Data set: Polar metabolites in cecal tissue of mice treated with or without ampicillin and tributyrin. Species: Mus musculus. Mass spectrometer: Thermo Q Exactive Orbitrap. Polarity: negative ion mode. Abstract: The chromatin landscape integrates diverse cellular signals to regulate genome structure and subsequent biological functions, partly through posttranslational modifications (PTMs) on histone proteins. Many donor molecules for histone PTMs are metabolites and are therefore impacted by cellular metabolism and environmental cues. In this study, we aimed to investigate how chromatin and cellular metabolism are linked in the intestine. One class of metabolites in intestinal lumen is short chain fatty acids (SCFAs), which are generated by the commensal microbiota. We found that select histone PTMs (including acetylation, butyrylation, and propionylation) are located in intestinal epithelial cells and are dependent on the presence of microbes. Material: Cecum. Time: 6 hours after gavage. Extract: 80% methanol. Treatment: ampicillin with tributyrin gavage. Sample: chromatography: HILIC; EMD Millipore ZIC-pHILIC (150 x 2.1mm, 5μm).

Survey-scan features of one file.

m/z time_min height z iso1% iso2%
128.010 2.23 4.3e5 - - -
722.514 2.24 4.7e7 1 45 22
746.513 2.24 3.6e7 - - -
750.544 2.24 3.2e7 1 45 15
766.540 2.24 2.2e7 1 46 16
764.524 2.24 1.2e7 1 49 -
720.498 2.24 1.1e7 1 47 -
790.539 2.24 9.3e6 1 48 -
585.510 2.24 9.2e6 1 41 10
762.508 2.24 8.9e6 1 49 -
726.545 2.24 7.8e6 1 43 28
788.523 2.24 5.1e6 1 55 -
778.577 2.24 3.6e6 1 47 24
447.135 2.24 2.1e6 1 25 -
736.527 2.24 2.0e6 1 42 -
794.571 2.24 1.9e6 1 53 15
850.561 2.24 1.9e6 1 58 -
844.571 2.24 1.6e6 - - -
744.500 2.24 1.4e6 - - -
760.529 2.24 1.1e6 - - -
734.513 2.24 1.0e6 1 41 -
786.509 2.24 1.0e6 1 56 -
843.559 2.24 9.9e5 - - -
866.555 2.24 6.8e5 1 45 -
760.493 2.24 6.7e5 1 47 -
708.499 2.24 6.4e5 1 58 -
510.320 2.24 6.4e5 1 23 -
696.498 2.24 5.7e5 - - -
526.259 2.24 4.7e5 - - -
732.498 2.24 4.5e5 - - -
810.565 2.24 4.3e5 1 59 -
669.438 2.24 4.2e5 - - -
449.151 2.24 4.1e5 - - -
241.217 2.26 5.8e5 1 20 -
742.540 2.26 1.1e7 1 43 -
700.529 2.26 9.8e6 1 37 8
738.509 2.26 7.5e6 1 45 -
740.524 2.26 7.1e6 1 45 -
828.576 2.26 6.0e6 1 46 -
698.514 2.26 5.4e6 1 37 -
854.592 2.26 4.7e6 1 49 24
714.509 2.26 3.4e6 1 48 -
716.524 2.26 2.1e6 1 45 10
736.492 2.26 1.8e6 1 54 -
672.498 2.26 9.0e5 1 41 -
694.482 2.26 6.9e5 - - -
712.492 2.26 6.4e5 1 34 -
557.479 2.26 5.6e5 1 34 -
227.202 2.29 2.3e6 1 12 -
145.052 2.29 5.2e5 - - -
269.212 2.29 4.3e5 1 17 -
826.561 2.29 7.7e6 1 55 -
852.576 2.29 2.3e6 1 59 -
842.556 2.29 2.1e6 - - -
846.587 2.29 1.6e6 1 54 -
824.546 2.29 1.4e6 - - -
845.575 2.29 7.5e5 - - -
833.610 2.29 7.3e5 1 24 -
802.561 2.32 1.6e7 1 50 -
830.592 2.32 6.8e6 1 52 24
801.548 2.32 9.6e5 - - -
812.581 2.32 4.1e5 1 46 -
223.170 2.35 5.1e5 1 17 -
193.090 2.35 4.2e5 - - -
804.576 2.35 1.1e7 1 43 12
555.273 2.35 4.8e6 1 32 6
818.556 2.35 4.2e6 1 47 -
825.548 2.35 6.5e5 - - -
816.541 2.35 5.2e5 1 48 -
848.599 2.35 4.1e5 - - -
239.165 2.38 7.5e5 1 14 -
295.228 2.38 7.5e5 1 18 -
820.570 2.38 2.5e6 1 50 15
800.545 2.38 1.9e6 - - -
503.265 2.38 5.5e5 - - -
509.289 2.38 5.2e5 1 29 -
816.577 2.38 4.5e5 - - -
199.170 2.41 1.2e6 1 13 -
60.009 2.41 1.2e6 - - -
507.273 2.41 9.4e5 1 28 -
621.401 2.41 6.0e5 1 40 -
483.273 2.44 4.3e5 1 24 -
857.519 2.47 8.0e6 1 50 -
515.305 2.47 4.1e5 - - -
171.139 2.50 3.4e6 1 11 -
213.150 2.50 4.8e5 1 10 -
834.528 2.50 8.9e6 1 81 -
861.550 2.50 7.0e6 1 48 24
859.533 2.50 5.0e6 1 45 -
838.561 2.50 1.8e6 1 52 -
855.504 2.50 1.4e6 1 55 -
833.519 2.53 8.2e6 - - -
810.530 2.53 5.2e6 1 45 -
831.505 2.53 6.6e5 1 60 -
807.503 2.53 6.3e5 - - -
808.511 2.53 5.3e5 1 39 -
786.530 2.56 4.1e6 1 48 -
788.546 2.59 9.0e6 1 47 -
538.321 2.59 1.2e6 1 30 -
87.045 2.62 5.0e5 1 4 5
760.515 2.62 7.9e5 1 44 -
157.123 2.65 4.0e6 1 10 -
110.036 2.65 4.2e5 - - -
151.040 2.71 7.0e5 1 9 -
221.082 2.71 4.5e5 1 11 -
747.567 2.72 5.6e6 1 43 11
494.258 2.72 8.4e5 1 33 -
545.316 2.72 5.9e5 1 33 -
616.471 2.72 4.8e5 1 36 -
270.117 2.74 4.9e5 1 17 -
763.561 2.75 2.2e6 1 41 -
552.274 2.75 4.5e5 1 29 -
528.274 2.78 1.6e6 1 27 -
506.289 2.78 8.3e5 1 27 -
106.041 2.80 7.0e6 1 6 -
143.108 2.80 5.4e6 1 9 -
121.030 2.80 7.7e5 1 8 -
109.041 2.80 6.5e5 - - -
496.274 2.81 3.2e6 1 33 -
579.391 2.81 2.3e6 1 31 -
577.375 2.81 1.0e6 - - -
531.300 2.81 9.2e5 - - -
498.290 2.83 4.5e7 1 30 3
512.269 2.83 3.6e7 1 26 -
568.362 2.83 2.5e7 1 31 6
554.316 2.83 1.6e7 1 37 -
556.328 2.83 1.2e7 1 30 7
524.278 2.83 6.9e6 1 27 -
584.357 2.83 5.2e6 1 32 7
564.331 2.83 4.9e6 1 29 -
566.347 2.83 4.4e6 1 30 -
570.310 2.83 3.5e6 1 28 -
528.310 2.83 1.9e6 - - -
588.332 2.83 1.3e6 1 26 -
508.341 2.83 1.0e6 - - -
582.342 2.83 9.4e5 1 43 -
510.253 2.83 8.3e5 1 46 -
463.305 2.83 7.2e5 - - -
479.337 2.83 6.6e5 - - -
612.331 2.83 5.2e5 - - -
590.346 2.83 4.1e5 - - -
115.077 2.86 1.1e7 1 7 -
248.080 2.86 6.6e6 2 28 -
237.125 2.86 2.0e6 1 12 3
348.103 2.86 1.8e6 1 16 4
129.056 2.86 1.6e6 - - -
242.176 2.86 1.5e6 1 13 -
129.092 2.86 1.4e6 - - -
241.072 2.86 1.3e6 2 25 -
112.986 2.86 1.1e6 - - -
188.039 2.86 1.0e6 - - -
255.088 2.86 7.5e5 2 27 -
159.103 2.86 6.7e5 1 9 -
171.103 2.86 6.3e5 - - -
207.060 2.86 5.4e5 - - -
249.078 2.86 5.4e5 2 25 -
145.087 2.86 5.4e5 - - -
154.087 2.86 4.3e5 - - -
514.285 2.86 9.9e8 1 29 4
540.331 2.86 4.4e7 1 26 5
500.279 2.86 1.7e7 1 29 -
478.294 2.86 9.9e6 1 29 -
480.310 2.86 6.8e6 1 34 8
530.279 2.86 6.4e6 1 30 -
452.279 2.86 4.2e6 1 25 -
476.278 2.86 3.6e6 1 35 -
464.315 2.86 3.2e6 - - -
595.289 2.86 2.7e6 1 36 -
498.264 2.86 2.5e6 - - -
465.321 2.86 2.2e6 1 31 -
619.290 2.86 1.8e6 1 32 -
526.296 2.86 1.8e6 1 44 -
599.321 2.86 1.6e6 1 36 -
597.305 2.86 1.5e6 1 40 -
462.299 2.86 1.3e6 - - -
497.168 2.86 1.1e6 1 35 -
528.262 2.86 9.4e5 - - -
449.328 2.86 8.4e5 - - -
580.325 2.86 8.3e5 1 59 -
450.262 2.86 8.1e5 - - -
522.285 2.86 7.6e5 - - -
571.289 2.86 7.4e5 - - -
621.305 2.86 6.9e5 - - -
572.327 2.86 6.7e5 - - -
544.307 2.86 6.0e5 - - -
553.307 2.86 6.0e5 - - -
795.454 2.86 5.9e5 1 72 -
607.349 2.86 4.4e5 - - -
492.346 2.86 4.4e5 - - -
438.299 2.86 4.3e5 - - -
643.289 2.86 4.3e5 - - -
149.001 2.89 4.9e5 - - -
524.299 2.89 2.5e6 - - -
552.312 2.89 7.5e5 - - -
517.229 2.89 6.7e5 - - -
494.325 2.89 4.6e5 - - -
75.009 3.25 1.5e7 - - -
746.514 3.44 4.4e5 - - -
555.273 3.50 4.4e5 1 31 5
818.556 3.53 7.0e5 - - -
349.002 3.65 5.9e6 1 16 4
98.949 3.89 3.3e6 - - -
100.946 3.89 1.0e6 - - -
132.057 3.89 4.7e5 - - -
540.336 3.93 5.0e5 - - -
363.018 3.99 4.3e5 - - -
112.986 4.02 2.4e6 1 3 -
106.041 4.17 1.1e7 1 5 1
107.036 4.17 1.5e6 1 5 -
145.052 4.17 6.4e5 1 7 -
132.057 4.17 5.9e5 1 9 6
91.030 4.17 5.2e5 - - -
333.008 4.26 7.0e6 1 16 4
858.523 4.27 1.5e6 - - -
855.504 4.27 5.2e5 1 55 -
857.519 4.33 3.0e6 - - -
188.039 4.35 3.5e6 1 7 5
182.046 4.35 4.2e5 1 9 -
861.550 4.36 3.1e6 1 48 -
859.534 4.36 2.0e6 1 48 -
116.907 4.48 2.2e7 1 1 100
120.901 4.48 7.1e6 1 1 11
160.897 4.48 5.0e6 1 2 88
164.891 4.48 1.6e6 1 2 10
224.894 4.48 5.8e5 - - -
222.897 4.48 5.3e5 - - -
834.527 4.54 4.2e6 1 81 -
833.519 4.54 3.7e6 - - -
839.564 4.54 4.7e5 - - -
810.530 4.57 2.6e6 - - -
838.561 4.60 9.9e5 - - -
180.034 4.63 1.6e6 1 5 5
83.025 4.66 3.2e6 1 3 -
786.530 4.66 2.9e6 1 45 -
811.533 4.66 1.3e6 1 71 -
788.545 4.69 7.2e6 1 46 -
820.571 4.69 5.5e5 - - -
207.012 4.72 1.2e7 1 11 4
129.056 4.75 2.8e6 1 6 -
199.007 4.75 1.2e6 1 9 -
135.971 4.75 4.5e5 - - -
584.357 4.76 4.6e6 1 27 7
139.007 4.78 4.7e5 - - -
498.290 4.79 5.3e7 1 28 3
568.362 4.79 7.9e6 1 35 5
496.274 4.79 2.9e6 1 43 -
566.347 4.79 1.4e6 1 35 -
579.391 4.79 1.2e6 1 42 -
531.300 4.79 1.1e6 1 43 -
580.326 4.79 7.3e5 - - -
582.342 4.79 6.8e5 1 37 -
577.375 4.79 6.4e5 - - -
115.077 4.81 5.5e6 1 7 -
137.024 4.81 2.5e6 1 7 -
174.023 4.81 1.7e6 - - -
512.269 4.82 3.3e7 1 29 -
554.316 4.82 1.8e7 1 32 -
556.329 4.82 1.1e7 1 29 -
570.311 4.82 2.7e6 1 35 -
564.331 4.82 1.7e6 1 31 -
484.274 4.82 6.4e5 - - -
183.066 4.84 2.2e6 1 11 -
255.088 4.84 1.9e6 2 25 -
237.124 4.84 1.4e6 1 15 3
241.072 4.84 1.2e6 2 29 -
207.060 4.84 1.2e6 1 8 -
187.061 4.84 1.1e6 - - -
171.012 4.84 1.1e6 - - -
242.176 4.84 1.0e6 1 16 -
137.028 4.84 9.6e5 1 6 -
181.992 4.84 6.8e5 1 8 18
279.614 4.84 6.6e5 2 28 -
121.041 4.84 5.9e5 - - -
133.992 4.84 5.6e5 - - -
216.070 4.84 5.4e5 1 16 -
304.113 4.84 4.7e5 - - -
302.599 4.84 4.2e5 2 23 -
540.331 4.85 1.8e7 1 30 6
500.279 4.85 1.2e7 1 27 -
524.278 4.85 4.3e6 1 32 -
526.296 4.85 9.3e5 - - -
528.311 4.85 8.9e5 - - -
510.253 4.85 8.1e5 1 41 -
572.327 4.85 5.4e5 - - -
606.205 4.85 5.4e5 - - -
502.295 4.85 5.3e5 - - -
561.310 4.85 4.8e5 - - -
511.182 4.85 4.5e5 - - -
528.264 4.85 4.4e5 - - -
248.080 4.87 1.5e7 2 27 -
348.102 4.87 1.4e6 1 16 5
249.078 4.87 1.2e6 2 30 -
219.015 4.87 1.0e6 - - -
115.040 4.87 8.1e5 1 4 -
129.019 4.87 7.9e5 - - -
131.071 4.87 4.8e5 1 8 -
364.997 4.87 4.7e5 - - -
514.284 4.87 8.5e8 1 29 4
478.294 4.87 7.6e6 1 29 -
480.310 4.87 5.7e6 1 26 -
452.279 4.87 3.9e6 1 24 -
476.278 4.87 3.6e6 1 33 -
497.168 4.87 2.6e6 1 37 -
464.315 4.87 2.3e6 - - -
465.319 4.87 1.3e6 - - -
462.299 4.87 1.2e6 1 32 -
449.328 4.87 8.9e5 1 28 -
513.896 4.87 6.9e5 - - -
438.299 4.87 5.2e5 - - -
461.250 4.87 5.2e5 - - -
538.315 4.87 4.4e5 - - -
101.061 4.90 1.2e6 1 5 -
790.552 4.90 9.5e5 1 20 -
619.290 4.90 6.7e5 - - -
760.514 4.90 6.6e5 - - -
466.329 4.90 5.5e5 - - -
492.346 4.90 4.4e5 - - -
125.036 4.96 2.0e6 1 5 -
60.009 4.99 1.5e6 1 2 -
241.083 4.99 6.2e5 1 12 -
132.057 4.99 5.3e5 - - -
287.089 4.99 4.7e5 1 11 -
241.072 5.38 1.0e6 2 28 -
483.152 5.39 4.5e5 - - -
441.013 5.45 2.8e6 1 15 98
538.972 5.45 1.5e6 1 17 -
599.321 5.45 5.6e5 1 31 9
458.003 5.45 5.0e5 1 13 91
395.007 5.48 1.1e6 1 14 91
540.969 5.48 2.0e6 1 18 53
445.006 5.48 9.3e5 1 15 12
597.305 5.48 6.0e5 - - -
745.017 5.48 5.1e5 1 36 -
349.002 5.51 3.8e6 1 16 4
348.102 5.51 2.4e6 1 17 5
747.015 5.51 5.9e5 1 26 37
142.958 5.54 9.4e5 - - -
595.289 5.54 1.1e6 1 31 -
106.041 5.57 1.2e7 1 5 1
107.036 5.57 1.6e6 1 5 -
109.041 5.57 1.0e6 - - -
65.014 5.57 8.6e5 - - -
110.036 5.57 8.4e5 - - -
82.041 5.57 7.8e5 - - -
92.026 5.57 6.9e5 - - -
132.057 5.57 6.1e5 1 9 -
68.014 5.57 6.0e5 - - -
145.052 5.57 6.0e5 - - -
91.030 5.57 5.8e5 - - -
66.010 5.57 4.8e5 - - -
121.052 5.57 4.3e5 - - -
524.299 5.57 8.1e5 1 27 -
525.000 5.60 7.8e5 1 19 -
521.006 5.63 2.5e6 1 17 98
518.285 5.72 6.0e5 - - -
124.991 5.78 5.3e6 1 2 5
333.008 5.81 1.3e6 1 16 4
514.284 5.81 3.1e8 1 29 3
131.071 5.84 7.8e5 1 6 -
765.443 5.91 4.2e5 1 44 -
132.057 5.96 5.0e5 - - -
65.998 5.96 4.8e5 - - -
111.020 5.99 2.1e7 1 4 -
87.045 6.02 6.8e6 1 5 -
68.014 6.05 5.0e5 - - -
793.439 6.06 4.2e5 1 45 -
297.127 6.23 4.4e5 2 36 -
795.455 6.30 8.1e5 1 44 13
65.014 6.33 4.7e5 - - -
121.030 6.36 1.3e6 1 7 -
190.054 6.39 7.3e5 1 13 5
57.976 6.39 4.8e5 - - -
530.280 6.39 6.6e6 1 30 4
465.322 6.46 7.3e5 1 29 5
288.620 6.48 4.9e5 2 33 -
544.296 6.49 4.8e5 1 33 7
107.036 6.51 1.4e6 1 4 -
132.057 6.51 6.9e5 1 7 -
145.052 6.51 4.7e5 - - -
526.296 6.64 6.4e5 1 29 3
132.057 6.80 4.3e5 - - -
759.289 6.80 6.4e5 1 45 12
133.992 6.92 2.9e6 - - -
85.030 6.99 7.1e5 1 5 -
87.045 7.24 4.9e5 1 4 5
134.047 7.27 6.0e6 1 6 -
312.095 7.27 3.1e6 1 11 2
266.089 7.27 5.4e5 1 12 -
145.052 7.30 4.4e5 - - -
137.036 7.39 3.6e6 1 7 -
112.052 7.42 1.4e6 1 5 -
132.057 7.42 4.8e5 1 7 -
269.046 7.64 2.9e6 1 15 2
738.209 7.65 6.8e5 1 36 10
220.101 7.67 2.0e7 1 10 4
441.210 7.68 1.7e6 1 22 8
110.976 7.92 6.9e5 - - -
103.040 7.92 6.7e5 1 6 -
73.030 7.92 5.3e5 - - -
84.951 8.02 5.0e5 - - -
